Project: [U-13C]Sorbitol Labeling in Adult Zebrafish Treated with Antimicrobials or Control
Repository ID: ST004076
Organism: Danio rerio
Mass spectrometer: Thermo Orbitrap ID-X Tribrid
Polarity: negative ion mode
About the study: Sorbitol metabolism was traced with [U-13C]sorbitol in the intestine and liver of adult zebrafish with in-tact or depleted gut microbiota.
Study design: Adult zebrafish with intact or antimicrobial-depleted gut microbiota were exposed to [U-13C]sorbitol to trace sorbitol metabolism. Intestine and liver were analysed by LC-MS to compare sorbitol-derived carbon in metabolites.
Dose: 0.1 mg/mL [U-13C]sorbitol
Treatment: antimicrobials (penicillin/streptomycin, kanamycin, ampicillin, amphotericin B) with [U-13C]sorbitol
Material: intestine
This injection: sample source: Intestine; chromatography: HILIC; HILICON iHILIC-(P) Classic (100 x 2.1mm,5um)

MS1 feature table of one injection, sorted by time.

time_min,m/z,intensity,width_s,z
7.00,127.898,5.0e3,4,-
7.01,112.052,4.5e3,10,-
7.02,113.024,1.8e4,15,1
7.03,134.866,7.2e3,10,-
7.03,96.970,5.7e3,7,-
7.04,103.004,5.7e3,29,-
7.05,131.031,1.3e4,2,-
7.05,132.868,1.3e4,11,-
7.05,134.865,5.6e3,9,-
7.08,125.900,6.2e4,13,-
7.09,123.902,1.3e5,5,-
7.09,179.056,1.1e5,2,-
7.11,216.043,3.7e3,10,-
7.12,255.235,1.1e4,7,-
7.13,101.024,1.8e4,5,-
7.13,216.038,7.6e3,8,-
7.14,113.025,3.4e4,12,1
7.14,163.040,3.5e3,10,-
7.15,102.056,1.0e5,8,1
7.15,71.014,5.4e3,11,-
7.15,215.027,3.8e3,4,-
7.16,242.052,1.0e5,16,1
7.16,127.898,4.0e3,5,-
7.17,239.077,2.1e4,14,1
7.17,120.038,7.9e3,4,-
7.18,215.039,4.4e3,18,-
7.19,115.051,1.3e4,10,-
7.20,152.996,4.0e3,11,-
7.21,180.032,5.8e3,5,-
7.22,114.936,4.8e4,12,-
7.22,243.055,3.9e3,14,-
7.22,248.975,3.5e3,5,-
7.23,131.038,2.9e4,15,-
7.23,131.038,2.3e4,12,-
7.23,120.038,1.3e4,6,-
7.23,116.934,1.1e4,20,-
7.23,197.809,7.2e3,5,-
7.28,180.030,1.2e4,13,-
7.28,275.054,4.5e3,19,-
7.29,254.015,1.0e4,16,1
